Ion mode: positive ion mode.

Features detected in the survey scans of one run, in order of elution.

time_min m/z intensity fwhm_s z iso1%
17.75 506.435 1.5e2 4 - -
17.75 684.580 1.5e2 10 - -
17.75 476.396 1.3e2 6 - -
17.75 595.586 1.1e2 9 - -
17.75 415.298 1.1e2 4 - -
17.75 547.381 8.6e1 4 - -
17.75 742.634 8.4e1 5 - -
17.75 537.390 7.6e1 4 - -
17.75 702.682 6.6e1 5 - -
17.75 759.600 6.2e1 5 - -
17.75 403.292 5.3e1 4 - -
17.76 583.472 1.7e2 8 - -
17.76 627.516 1.6e2 19 - -
17.76 629.526 1.6e2 7 - -
17.76 702.535 1.5e2 6 - -
17.76 630.577 1.2e2 6 - -
17.76 526.514 1.2e2 3 - -
17.76 684.201 1.2e2 3 - -
17.76 450.383 1.0e2 5 - -
17.76 472.373 7.1e1 9 - -
17.76 749.553 7.1e1 3 - -
17.76 760.577 5.8e1 5 - -
17.76 354.280 5.6e1 10 - -
17.76 1039.876 5.6e1 4 - -
17.77 569.464 1.6e2 15 - -
17.77 518.441 1.5e2 5 - -
17.77 540.530 1.5e2 13 - -
17.77 616.555 1.5e2 4 - -
17.77 366.314 1.4e2 38 - -
17.77 417.305 1.4e2 5 - -
17.77 423.348 1.4e2 6 - -
17.77 624.631 1.3e2 4 - -
17.77 411.354 1.2e2 3 - -
17.77 488.393 1.2e2 9 - -
17.77 462.386 1.1e2 6 - -
17.77 746.563 1.0e2 29 - -
17.77 422.354 9.3e1 20 - -
17.77 446.333 8.9e1 4 - -
17.77 704.535 7.1e1 3 - -
17.77 706.701 5.5e1 4 - -
17.77 716.685 5.3e1 5 - -
17.77 433.342 1.7e2 28 - -
17.77 591.542 1.6e2 6 - -
17.77 504.428 1.6e2 5 - -
17.77 511.485 1.4e2 4 - -
17.77 408.344 1.3e2 41 - -
17.77 483.445 1.3e2 3 - -
17.77 553.434 1.2e2 5 - -
17.77 379.298 1.1e2 12 - -
17.77 434.348 8.4e1 7 - -
17.77 215.125 5.4e1 5 - -
17.78 516.420 1.3e2 3 - -
17.78 713.606 7.2e1 3 - -
17.79 445.786 1.4e2 6 - -
17.79 484.823 1.0e2 5 - -
17.79 666.571 6.1e1 4 - -
17.81 671.578 1.5e2 3 - -
17.82 104.008 1.3e2 2 - -
17.82 421.784 8.7e1 2 - -
17.82 108.962 7.3e1 3 - -
17.83 290.854 7.5e1 5 - -
17.84 145.923 1.0e2 6 - -
17.84 148.934 7.8e1 3 - -
17.84 491.802 5.2e1 3 - -
17.85 133.927 1.7e2 4 - -
17.86 300.889 1.3e2 10 - -
17.86 275.891 5.4e1 2 - -
17.87 130.008 8.0e1 13 - -
17.88 270.883 8.3e1 10 - -
17.88 291.853 6.3e1 5 - -
17.88 338.872 5.4e1 4 - -
17.88 194.972 4.4e1 6 - -
17.88 253.836 4.2e1 7 - -
17.88 340.874 4.0e1 3 - -
17.88 307.871 7.8e1 6 - -
17.88 184.985 7.0e1 4 - -
17.88 330.868 4.5e1 3 - -
17.88 109.020 3.9e1 11 - -
17.88 398.761 3.9e1 6 - -
17.89 158.002 1.4e2 13 - -
17.89 306.861 6.0e1 3 - -
17.89 404.785 5.9e1 5 - -
17.89 199.983 5.0e1 10 - -
17.89 194.977 4.7e1 8 - -
17.89 279.863 4.6e1 4 - -
17.90 105.962 8.6e1 8 - -
17.90 259.881 8.4e1 3 - -
17.90 163.989 5.3e1 8 - -
17.90 266.869 4.6e1 4 - -
17.90 512.817 4.1e1 5 - -
17.90 314.880 4.1e1 5 - -
17.90 143.043 3.6e1 10 - -
17.91 275.886 1.0e2 10 - -
17.91 277.860 7.4e1 5 - -
17.91 416.778 4.7e1 4 - -
17.91 176.970 4.1e1 11 - -
17.91 420.779 3.6e1 6 - -
17.91 521.717 3.3e1 3 - -
17.92 156.971 8.9e1 14 - -
17.92 305.874 8.8e1 7 - -
17.92 277.863 6.4e1 8 - -
17.92 406.772 5.0e1 5 - -
17.92 267.891 3.3e1 8 - -
17.92 418.777 3.3e1 5 - -
17.93 303.878 1.7e2 9 - -
17.93 169.975 1.1e2 9 - -
17.93 276.888 5.7e1 4 - -
17.93 102.012 4.9e1 8 - -
17.93 124.955 3.9e1 7 - -
17.93 241.884 7.3e1 5 - -
17.93 112.959 5.3e1 16 - -
17.93 371.788 5.1e1 7 - -
17.93 126.962 5.0e1 10 - -
17.93 200.996 4.2e1 4 - -
17.94 110.519 7.3e1 12 - -
17.94 453.776 6.6e1 6 - -
17.94 247.944 6.6e1 4 - -
17.94 263.862 5.6e1 5 - -
17.95 159.967 1.5e2 22 - -
17.95 271.877 6.4e1 3 - -
17.95 371.781 4.5e1 4 - -
17.95 153.000 4.2e1 13 - -
17.95 267.884 4.0e1 7 - -
17.96 147.968 9.8e1 14 - -
17.96 304.883 9.0e1 4 - -
17.96 184.978 7.3e1 5 - -
17.97 102.014 5.6e1 12 - -
17.97 260.875 4.2e1 9 - -
17.98 276.894 6.5e1 5 - -
17.98 180.986 4.2e1 8 - -
17.98 525.705 3.3e1 10 - -
17.99 254.856 1.0e2 14 - -
17.99 263.865 7.0e1 3 - -
17.99 129.955 3.7e1 6 - -
17.99 139.964 1.4e2 12 - -
17.99 114.966 1.1e2 25 - -
17.99 183.984 6.6e1 5 - -
17.99 131.970 4.1e1 15 - -
18.00 408.781 1.3e2 10 - -
18.00 363.783 1.1e2 15 - -
18.00 156.967 7.6e1 9 - -
18.00 480.708 6.2e1 6 - -
18.00 294.861 4.5e1 3 - -
18.00 244.869 4.4e1 7 - -
18.00 481.714 3.6e1 4 - -
18.00 230.878 3.4e1 7 - -
18.01 140.957 4.9e1 12 - -
18.02 155.992 4.5e1 4 - -
18.03 263.860 5.9e1 6 - -
18.04 259.885 8.6e1 9 - -
18.04 145.933 5.6e1 4 - -
18.04 247.940 5.5e1 14 - -
18.04 300.898 5.0e1 4 - -
18.05 480.717 6.2e1 3 - -
18.06 142.962 1.2e2 22 - -
18.06 408.783 9.7e1 9 - -
18.06 303.883 7.1e1 3 - -
18.06 275.884 5.9e1 5 - -
18.06 126.966 4.6e1 7 - -
18.06 285.887 3.9e1 6 - -
18.07 117.939 3.7e1 2 - -
18.07 453.767 3.6e1 4 - -
18.09 318.787 5.2e1 6 - -
18.09 145.929 4.4e1 3 - -
18.10 244.864 4.4e1 7 - -
18.10 305.881 4.0e1 4 - -
18.12 143.961 7.1e1 29 - -
18.14 318.791 4.7e1 4 - -
18.28 258.882 1.1e2 6 - -
18.34 182.975 7.0e1 9 - -
18.34 142.960 6.0e1 17 - -
18.37 287.882 3.5e1 5 - -
18.38 143.957 5.2e1 2 - -
18.46 146.938 3.4e1 3 - -
18.48 246.859 5.3e1 15 - -
18.53 145.930 5.0e1 21 - -
18.54 159.965 3.8e1 11 - -
18.54 158.000 4.0e1 14 - -
18.59 258.880 5.5e1 5 - -
18.60 143.959 6.1e1 14 - -
18.61 186.952 3.8e1 4 - -
18.64 142.957 4.0e1 12 - -
18.65 139.964 3.9e1 16 - -
18.71 186.958 3.9e1 7 - -
18.73 145.927 4.1e1 4 - -
18.82 143.959 4.6e1 27 - -
18.85 145.931 4.4e1 7 - -
18.95 135.944 6.7e1 36 - -
18.98 145.929 5.2e1 3 - -
19.08 163.939 3.4e1 17 - -
19.15 145.932 5.7e1 12 - -
19.20 117.934 5.7e1 31 - -
19.26 107.950 4.0e1 37 - -
19.30 149.950 3.4e1 11 - -
19.36 145.928 5.1e1 13 - -
19.40 128.950 4.6e1 4 - -
19.45 143.956 3.6e1 3 - -
